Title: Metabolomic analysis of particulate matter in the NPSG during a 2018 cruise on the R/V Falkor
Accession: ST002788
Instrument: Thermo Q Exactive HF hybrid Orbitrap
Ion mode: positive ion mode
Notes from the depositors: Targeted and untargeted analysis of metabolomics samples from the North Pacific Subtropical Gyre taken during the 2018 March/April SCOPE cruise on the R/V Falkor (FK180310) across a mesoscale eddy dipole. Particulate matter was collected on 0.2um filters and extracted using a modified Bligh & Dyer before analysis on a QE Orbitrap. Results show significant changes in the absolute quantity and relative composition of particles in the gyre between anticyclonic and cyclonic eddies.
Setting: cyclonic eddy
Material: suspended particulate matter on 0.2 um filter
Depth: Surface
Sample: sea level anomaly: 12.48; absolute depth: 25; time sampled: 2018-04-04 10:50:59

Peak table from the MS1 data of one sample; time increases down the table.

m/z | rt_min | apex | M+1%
90.092 | 3.73 | 6.1e4 | -
149.060 | 3.73 | 5.6e4 | -
315.301 | 3.73 | 5.0e4 | -
157.170 | 3.73 | 4.8e4 | -
415.194 | 3.73 | 4.7e4 | -
256.264 | 3.73 | 4.5e4 | -
233.915 | 3.75 | 3.0e5 | -
195.138 | 3.75 | 2.4e5 | -
161.096 | 3.75 | 8.6e4 | -
309.131 | 3.75 | 6.4e4 | -
385.221 | 3.75 | 5.7e4 | -
397.184 | 3.75 | 5.5e4 | -
427.231 | 3.75 | 5.4e4 | -
359.206 | 3.75 | 5.2e4 | -
353.195 | 3.75 | 4.8e4 | -
235.913 | 3.76 | 2.6e5 | -
151.112 | 3.76 | 1.7e5 | -
317.160 | 3.76 | 7.5e4 | -
345.191 | 3.76 | 6.0e4 | -
368.228 | 3.76 | 5.8e4 | -
292.908 | 3.76 | 5.8e4 | -
335.979 | 3.76 | 5.5e4 | -
126.092 | 3.76 | 5.5e4 | -
157.122 | 3.76 | 4.8e4 | -
388.233 | 3.76 | 4.6e4 | -
141.114 | 3.78 | 8.6e4 | -
237.911 | 3.78 | 5.7e4 | -
319.195 | 3.78 | 5.5e4 | -
105.954 | 3.78 | 4.8e4 | -
432.260 | 3.81 | 7.2e4 | -
359.169 | 3.81 | 5.5e4 | -
158.027 | 3.81 | 5.0e4 | -
278.212 | 3.81 | 4.4e4 | -
188.038 | 3.83 | 1.0e5 | -
120.033 | 3.83 | 1.0e5 | -
103.956 | 3.83 | 9.0e4 | -
433.094 | 3.83 | 7.1e4 | -
147.984 | 3.83 | 6.5e4 | -
121.030 | 3.83 | 6.4e4 | -
84.056 | 3.83 | 5.6e4 | -
281.174 | 3.83 | 5.5e4 | -
339.180 | 3.83 | 5.2e4 | -
96.089 | 3.84 | 6.2e4 | -
343.211 | 3.84 | 5.9e4 | -
404.228 | 3.84 | 5.5e4 | -
110.105 | 3.84 | 5.2e4 | -
96.045 | 3.86 | 1.5e5 | -
184.097 | 3.86 | 5.6e4 | -
422.275 | 3.86 | 5.4e4 | -
200.128 | 3.86 | 4.7e4 | -
256.264 | 3.86 | 4.3e4 | -
386.042 | 3.87 | 8.6e4 | -
448.254 | 3.87 | 5.9e4 | -
140.079 | 3.87 | 5.6e4 | -
358.222 | 3.87 | 5.5e4 | -
105.045 | 3.87 | 4.9e4 | -
313.143 | 3.87 | 4.3e4 | -
225.207 | 3.89 | 8.8e4 | -
258.170 | 3.89 | 6.7e4 | -
367.173 | 3.89 | 5.9e4 | -
259.154 | 3.89 | 5.2e4 | -
241.003 | 3.89 | 5.1e4 | -
230.175 | 3.89 | 5.0e4 | -
97.102 | 3.89 | 4.4e4 | -
220.118 | 3.90 | 6.5e4 | -
279.158 | 3.90 | 5.4e4 | -
161.133 | 3.90 | 4.9e4 | -
425.215 | 3.90 | 4.8e4 | -
82.014 | 3.92 | 5.6e4 | -
95.044 | 3.95 | 5.1e4 | -
101.071 | 3.95 | 4.8e4 | -
249.154 | 3.96 | 6.9e4 | -
244.118 | 3.96 | 4.8e4 | -
149.082 | 3.96 | 4.4e4 | -
397.184 | 3.96 | 4.3e4 | -
198.080 | 3.98 | 5.1e4 | -
142.123 | 3.98 | 4.6e4 | -
411.989 | 3.98 | 4.5e4 | -
450.270 | 3.99 | 6.4e4 | -
366.249 | 3.99 | 4.4e4 | -
101.108 | 4.02 | 5.1e4 | -
396.223 | 4.02 | 4.1e4 | -
114.067 | 4.04 | 2.5e5 | -
295.115 | 4.04 | 4.7e4 | -
278.196 | 4.04 | 4.3e4 | -
232.191 | 4.05 | 5.6e4 | -
182.082 | 4.05 | 4.9e4 | -
212.136 | 4.05 | 4.8e4 | -
100.040 | 4.05 | 4.7e4 | -
107.050 | 4.09 | 4.8e4 | -
157.170 | 4.10 | 4.7e4 | -
343.212 | 4.10 | 4.6e4 | -
134.090 | 4.12 | 8.2e4 | -
343.150 | 4.12 | 5.9e4 | -
180.096 | 4.12 | 5.5e4 | -
167.118 | 4.12 | 5.4e4 | -
181.102 | 4.13 | 3.0e5 | -
202.108 | 4.13 | 7.6e4 | -
309.131 | 4.13 | 5.5e4 | -
133.084 | 4.13 | 5.5e4 | -
